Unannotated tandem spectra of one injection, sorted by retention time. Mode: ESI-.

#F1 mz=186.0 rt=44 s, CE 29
166.9 ... 100 | 168.0 ... 69 | 124.0 ... 37 | 147.1 ... 35 | 148.0 ... 35 | 165.8 ... 34 | 91.9 ... 22 | 92.7 ... 17 | 90.7 ... 14 | 122.9 ... 13 | 115.9 ... 12 | 148.9 ... 11 | 121.8 ... 11 | 116.9 ... 9 | 145.9 ... 8 | 135.9 ... 8 | 134.8 ... 8 | 100.7 ... 7

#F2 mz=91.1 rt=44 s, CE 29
90.8 ... 100 | 88.8 ... 2 | 70.9 ... 2 | 59.9 ... 1 | 77.0 ... 1

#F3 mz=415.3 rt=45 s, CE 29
178.9 ... 100 | 235.0 ... 98 | 253.0 ... 80 | 305.1 ... 40 | 287.1 ... 34 | 142.8 ... 34 | 263.0 ... 31 | 160.9 ... 30 | 397.2 ... 26 | 323.1 ... 25 | 220.9 ... 23 | 130.7 ... 12 | 124.9 ... 11 | 236.1 ... 9 | 148.8 ... 6 | 184.9 ... 6 | 254.1 ... 5 | 281.0 ... 4

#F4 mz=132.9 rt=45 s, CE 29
132.9 ... 100 | 114.8 ... 31 | 88.9 ... 2 | 86.8 ... 1 | 87.8 ... 1

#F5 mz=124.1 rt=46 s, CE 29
123.7 ... 100 | 61.8 ... 86 | 79.6 ... 60 | 104.9 ... 1

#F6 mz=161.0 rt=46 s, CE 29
116.8 ... 100 | 129.7 ... 3

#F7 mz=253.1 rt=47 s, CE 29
160.7 ... 100 | 178.8 ... 43 | 112.8 ... 30 | 142.8 ... 29 | 100.9 ... 24 | 118.9 ... 17 | 88.7 ... 16 | 130.9 ... 9 | 161.9 ... 4 | 86.7 ... 4 | 124.9 ... 3 | 148.9 ... 3 | 235.9 ... 3 | 84.8 ... 3 | 208.9 ... 2 | 179.9 ... 2 | 96.8 ... 2 | 143.9 ... 2

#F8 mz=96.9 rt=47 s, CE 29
96.7 ... 100 | 52.7 ... 2

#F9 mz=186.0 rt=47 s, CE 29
168.0 ... 100 | 167.0 ... 98 | 147.9 ... 56 | 147.0 ... 50 | 165.9 ... 45 | 123.9 ... 41 | 91.8 ... 34 | 92.8 ... 23 | 123.0 ... 19 | 146.0 ... 18 | 90.8 ... 17 | 140.9 ... 17 | 116.9 ... 16 | 121.9 ... 14 | 100.8 ... 13 | 115.9 ... 13 | 149.0 ... 10 | 169.0 ... 10

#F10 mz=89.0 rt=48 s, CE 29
88.7 ... 100 | 87.7 ... 18

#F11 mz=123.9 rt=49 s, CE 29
61.8 ... 100 | 79.6 ... 76 | 123.9 ... 12 | 78.1 ... 2 | 104.9 ... 2

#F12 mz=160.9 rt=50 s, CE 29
116.8 ... 100 | 160.9 ... 1 | 130.9 ... 1

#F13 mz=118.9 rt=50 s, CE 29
118.8 ... 100 | 74.8 ... 23 | 100.8 ... 17 | 73.8 ... 16 | 59.0 ... 3 | 72.9 ... 3 | 88.7 ... 3 | 90.6 ... 2 | 62.7 ... 2 | 87.1 ... 1 | 72.0 ... 1 | 61.0 ... 1

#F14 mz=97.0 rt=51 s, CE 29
96.8 ... 100 | 52.7 ... 2

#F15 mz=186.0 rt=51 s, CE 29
166.9 ... 100 | 167.9 ... 68 | 147.9 ... 42 | 165.8 ... 37 | 147.0 ... 36 | 123.9 ... 35 | 124.9 ... 22 | 140.8 ... 22 | 92.8 ... 21 | 91.8 ... 17 | 90.8 ... 17 | 122.9 ... 15 | 141.9 ... 12 | 121.9 ... 12 | 115.8 ... 11 | 149.0 ... 10 | 145.9 ... 9 | 168.9 ... 8

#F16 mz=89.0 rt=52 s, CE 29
88.7 ... 100 | 70.9 ... 1

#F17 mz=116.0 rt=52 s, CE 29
115.9 ... 100 | 114.8 ... 26

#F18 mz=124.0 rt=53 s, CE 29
61.7 ... 100 | 79.7 ... 61 | 79.1 ... 13 | 123.8 ... 10 | 104.9 ... 3 | 103.6 ... 2 | 91.8 ... 1 | 105.8 ... 1

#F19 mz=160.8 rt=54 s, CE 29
116.8 ... 100 | 130.9 ... 3 | 132.7 ... 2 | 161.0 ... 2 | 100.8 ... 1 | 112.9 ... 1

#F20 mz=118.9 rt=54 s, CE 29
118.8 ... 100 | 74.7 ... 68 | 100.9 ... 18 | 73.8 ... 14 | 90.8 ... 8 | 58.9 ... 6 | 89.5 ... 6 | 76.8 ... 2 | 59.7 ... 2 | 100.1 ... 1 | 72.9 ... 1 | 87.9 ... 1 | 105.1 ... 1

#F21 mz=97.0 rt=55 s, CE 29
96.7 ... 100 | 52.7 ... 2

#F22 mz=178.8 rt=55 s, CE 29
134.7 ... 100 | 160.9 ... 42 | 143.0 ... 24 | 88.7 ... 19 | 118.8 ... 16 | 86.7 ... 10 | 178.9 ... 7 | 130.8 ... 7 | 148.9 ... 6 | 106.5 ... 5 | 112.7 ... 5 | 159.9 ... 4 | 152.6 ... 2 | 158.5 ... 2 | 150.0 ... 2 | 124.9 ... 2 | 121.0 ... 2 | 116.9 ... 2

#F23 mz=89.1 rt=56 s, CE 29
88.8 ... 100 | 87.9 ... 13

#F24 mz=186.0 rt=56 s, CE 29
167.1 ... 100 | 168.0 ... 53 | 124.0 ... 51 | 125.0 ... 34 | 147.0 ... 33 | 166.0 ... 29 | 141.0 ... 28 | 148.0 ... 22 | 91.8 ... 13 | 92.9 ... 12 | 121.9 ... 12 | 146.0 ... 9 | 122.8 ... 9 | 154.8 ... 8 | 104.0 ... 8 | 116.8 ... 8 | 115.9 ... 8 | 149.0 ... 8

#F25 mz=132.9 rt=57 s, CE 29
132.8 ... 100 | 114.9 ... 24 | 88.8 ... 3

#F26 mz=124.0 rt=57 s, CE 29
61.6 ... 100 | 79.5 ... 81 | 123.8 ... 12 | 104.8 ... 3 | 103.9 ... 2 | 91.9 ... 2 | 105.9 ... 1 | 92.9 ... 1

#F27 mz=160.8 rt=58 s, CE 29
116.7 ... 100 | 132.9 ... 3 | 100.9 ... 3 | 130.8 ... 3 | 160.9 ... 2 | 88.8 ... 2 | 143.0 ... 2 | 96.8 ... 1 | 72.9 ... 1

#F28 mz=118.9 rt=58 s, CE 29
118.8 ... 100 | 74.8 ... 61 | 100.8 ... 19 | 73.8 ... 12 | 89.9 ... 7 | 58.7 ... 6 | 86.8 ... 5 | 90.8 ... 3 | 100.1 ... 2 | 98.9 ... 1

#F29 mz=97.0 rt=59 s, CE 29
96.7 ... 100 | 52.7 ... 3

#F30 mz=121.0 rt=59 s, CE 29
120.8 ... 100 | 92.7 ... 14 | 100.9 ... 8 | 102.9 ... 3 | 58.8 ... 3 | 77.9 ... 2 | 88.9 ... 2 | 86.9 ... 1 | 75.0 ... 1

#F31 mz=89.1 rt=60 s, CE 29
88.8 ... 100 | 75.9 ... 1

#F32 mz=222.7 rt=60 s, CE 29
160.8 ... 100 | 178.7 ... 23 | 180.9 ... 12 | 100.8 ... 11 | 162.9 ... 7 | 222.7 ... 5 | 112.8 ... 5 | 143.0 ... 3 | 158.9 ... 3 | 125.0 ... 2 | 70.8 ... 2 | 205.1 ... 2 | 98.8 ... 1 | 129.1 ... 1 | 140.9 ... 1

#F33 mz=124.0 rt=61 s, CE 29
61.7 ... 100 | 79.7 ... 60 | 79.1 ... 11 | 123.7 ... 10 | 104.9 ... 7 | 103.8 ... 2 | 59.7 ... 1 | 91.8 ... 1 | 105.7 ... 1

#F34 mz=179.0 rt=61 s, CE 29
134.8 ... 100 | 160.8 ... 26 | 118.8 ... 10 | 143.0 ... 10 | 88.8 ... 10 | 130.9 ... 4 | 149.0 ... 3 | 178.9 ... 3 | 86.7 ... 3 | 112.6 ... 3 | 167.0 ... 3 | 135.8 ... 2 | 90.9 ... 2 | 100.9 ... 2 | 158.9 ... 1 | 99.0 ... 1 | 140.8 ... 1 | 150.0 ... 1

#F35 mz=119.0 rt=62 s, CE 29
118.9 ... 100 | 74.8 ... 61 | 100.9 ... 28 | 73.9 ... 11 | 58.8 ... 10 | 89.8 ... 6 | 90.9 ... 6 | 88.9 ... 4 | 91.8 ... 3 | 57.8 ... 3 | 60.8 ... 3 | 99.1 ... 3 | 87.7 ... 2 | 70.9 ... 1

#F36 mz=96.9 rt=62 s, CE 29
96.6 ... 100 | 52.7 ... 2

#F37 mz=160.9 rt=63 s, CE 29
116.8 ... 100 | 100.9 ... 4 | 131.0 ... 4 | 133.0 ... 3 | 160.9 ... 2 | 112.9 ... 2 | 72.8 ... 2 | 88.9 ... 2 | 142.7 ... 1 | 96.8 ... 1

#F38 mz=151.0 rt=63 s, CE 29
150.9 ... 100 | 99.9 ... 3

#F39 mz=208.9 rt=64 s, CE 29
190.9 ... 100 | 208.8 ... 96

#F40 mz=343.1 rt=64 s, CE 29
343.0 ... 100 | 325.1 ... 73

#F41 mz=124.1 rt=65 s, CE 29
61.8 ... 100 | 79.6 ... 89 | 123.9 ... 20 | 104.9 ... 9 | 103.9 ... 4 | 92.8 ... 2 | 59.9 ... 2 | 91.8 ... 2

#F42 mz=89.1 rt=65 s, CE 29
88.8 ... 100 | 87.9 ... 15

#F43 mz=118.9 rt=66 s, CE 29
118.9 ... 100 | 74.8 ... 68 | 100.7 ... 34 | 73.9 ... 26 | 58.7 ... 14 | 89.7 ... 7 | 90.9 ... 5 | 88.7 ... 5 | 57.7 ... 3 | 71.6 ... 3

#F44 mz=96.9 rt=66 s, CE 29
96.7 ... 100 | 52.8 ... 3 | 63.9 ... 1

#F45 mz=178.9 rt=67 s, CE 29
134.7 ... 100 | 160.9 ... 39 | 143.0 ... 24 | 88.8 ... 12 | 118.9 ... 11 | 116.9 ... 5 | 130.8 ... 5 | 148.9 ... 5 | 86.9 ... 5 | 178.9 ... 4 | 160.2 ... 4 | 112.9 ... 3 | 158.9 ... 3 | 106.1 ... 2 | 100.5 ... 2 | 149.9 ... 2 | 106.9 ... 2 | 124.9 ... 2

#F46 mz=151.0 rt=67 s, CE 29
151.0 ... 100 | 99.8 ... 18 | 132.8 ... 8 | 122.0 ... 5 | 131.9 ... 4 | 118.8 ... 3 | 131.0 ... 2 | 106.7 ... 2 | 88.7 ... 2 | 135.6 ... 2 | 72.7 ... 1 | 101.0 ... 1 | 124.0 ... 1

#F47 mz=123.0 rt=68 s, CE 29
122.9 ... 100 | 77.9 ... 15 | 101.9 ... 8 | 104.7 ... 7 | 104.1 ... 5 | 79.1 ... 5 | 96.0 ... 1 | 93.9 ... 1 | 103.0 ... 1 | 77.0 ... 1

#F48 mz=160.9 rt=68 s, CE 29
116.7 ... 100 | 130.8 ... 7 | 161.0 ... 7 | 100.8 ... 5 | 132.9 ... 5 | 112.9 ... 2 | 96.7 ... 2 | 88.9 ... 2 | 72.7 ... 2 | 143.0 ... 2 | 115.0 ... 2 | 130.1 ... 1 | 142.2 ... 1

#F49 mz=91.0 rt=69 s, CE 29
90.7 ... 100 | 88.8 ... 1

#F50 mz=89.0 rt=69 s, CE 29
88.7 ... 100 | 87.8 ... 11

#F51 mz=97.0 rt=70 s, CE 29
96.7 ... 100 | 52.8 ... 3 | 52.0 ... 1

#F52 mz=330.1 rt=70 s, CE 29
270.0 ... 100 | 271.0 ... 9 | 226.0 ... 8 | 242.0 ... 5 | 158.9 ... 4 | 198.1 ... 3 | 157.0 ... 3 | 126.9 ... 2 | 152.0 ... 2 | 286.0 ... 2 | 256.3 ... 2 | 210.1 ... 2 | 166.9 ... 1 | 167.9 ... 1 | 311.2 ... 1 | 165.9 ... 1 | 137.9 ... 1

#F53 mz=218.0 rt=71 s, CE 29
120.8 ... 100

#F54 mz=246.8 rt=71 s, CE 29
203.1 ... 100 | 160.9 ... 33 | 227.9 ... 6 | 158.0 ... 2 | 228.7 ... 2 | 185.8 ... 1

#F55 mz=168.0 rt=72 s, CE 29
123.7 ... 100 | 147.9 ... 71 | 148.9 ... 2 | 134.8 ... 1 | 116.1 ... 1 | 117.9 ... 1

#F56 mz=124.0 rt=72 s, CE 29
61.8 ... 100 | 79.7 ... 60 | 79.1 ... 21 | 123.9 ... 15 | 104.8 ... 10 | 105.9 ... 3 | 103.8 ... 3 | 59.8 ... 1 | 91.8 ... 1

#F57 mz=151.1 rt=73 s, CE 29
132.8 ... 100 | 150.9 ... 60 | 133.8 ... 7 | 99.9 ... 7 | 122.0 ... 5 | 106.8 ... 5 | 131.8 ... 2 | 135.8 ... 2 | 98.7 ... 2 | 118.8 ... 2 | 123.1 ... 1

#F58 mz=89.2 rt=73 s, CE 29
74.9 ... 100 | 75.9 ... 12

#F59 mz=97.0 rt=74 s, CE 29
96.7 ... 100 | 52.7 ... 3

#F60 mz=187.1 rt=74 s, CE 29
124.8 ... 100 | 125.8 ... 7 | 169.0 ... 6 | 187.0 ... 4 | 168.1 ... 2

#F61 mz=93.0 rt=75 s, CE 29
92.9 ... 100 | 91.9 ... 6

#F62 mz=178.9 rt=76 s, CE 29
135.0 ... 100 | 161.0 ... 55 | 134.3 ... 38 | 162.9 ... 32 | 142.8 ... 26 | 118.7 ... 20 | 88.7 ... 18 | 86.8 ... 17 | 116.8 ... 9 | 113.0 ... 7 | 148.9 ... 7 | 106.5 ... 6 | 130.9 ... 4 | 100.8 ... 4 | 92.8 ... 4 | 135.9 ... 3 | 140.9 ... 3 | 159.0 ... 3

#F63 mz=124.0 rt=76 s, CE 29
61.7 ... 100 | 79.6 ... 66 | 123.9 ... 12 | 79.0 ... 10 | 104.8 ... 9 | 91.8 ... 3 | 103.9 ... 2 | 105.9 ... 2 | 92.8 ... 2

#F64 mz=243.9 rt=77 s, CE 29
225.9 ... 100 | 117.8 ... 67 | 164.0 ... 57 | 95.7 ... 47 | 226.9 ... 12 | 197.9 ... 11 | 161.9 ... 7 | 118.9 ... 5 | 182.0 ... 5 | 164.9 ... 4 | 79.6 ... 3 | 200.1 ... 3 | 80.7 ... 2 | 96.8 ... 2 | 200.7 ... 1

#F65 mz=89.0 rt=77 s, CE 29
88.8 ... 100 | 88.0 ... 14

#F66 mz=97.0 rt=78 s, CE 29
96.7 ... 100 | 52.7 ... 4

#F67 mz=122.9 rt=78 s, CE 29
122.9 ... 100 | 77.8 ... 9 | 104.9 ... 7 | 103.9 ... 7 | 79.0 ... 2

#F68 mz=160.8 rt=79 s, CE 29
116.9 ... 100 | 130.9 ... 9 | 100.8 ... 7 | 132.7 ... 7 | 160.9 ... 5 | 72.9 ... 4 | 143.0 ... 3 | 88.9 ... 3 | 97.0 ... 2 | 112.9 ... 2 | 84.8 ... 2 | 98.9 ... 2 | 114.9 ... 1 | 58.8 ... 1

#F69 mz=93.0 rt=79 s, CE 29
92.8 ... 100 | 91.8 ... 10

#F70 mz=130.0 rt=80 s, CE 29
129.9 ... 100 | 84.8 ... 1 | 110.9 ... 1

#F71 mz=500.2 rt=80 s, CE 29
223.0 ... 100 | 294.1 ... 35 | 385.2 ... 17 | 224.0 ... 13 | 338.1 ... 10 | 276.2 ... 9 | 456.1 ... 6 | 178.9 ... 6 | 295.1 ... 5 | 208.0 ... 4 | 386.2 ... 3 | 265.0 ... 2 | 457.3 ... 2 | 163.9 ... 1 | 438.0 ... 1 | 148.9 ... 1

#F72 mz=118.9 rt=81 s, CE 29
118.9 ... 100 | 74.9 ... 53 | 74.0 ... 27 | 100.7 ... 18 | 90.9 ... 9 | 58.7 ... 6 | 91.8 ... 4 | 72.8 ... 4 | 70.9 ... 4 | 104.8 ... 3 | 103.6 ... 3 | 84.8 ... 3 | 60.9 ... 2 | 75.9 ... 1 | 86.9 ... 1

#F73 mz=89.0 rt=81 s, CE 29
88.7 ... 100 | 87.9 ... 15

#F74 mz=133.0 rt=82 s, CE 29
132.9 ... 100

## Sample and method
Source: Nicotiana tabacum
Material: leaf
Strain: White Burley
Method: LC-MS negative ion mode, Thermo LTQ
Data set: M-CMV infected Nicotiana tabacum
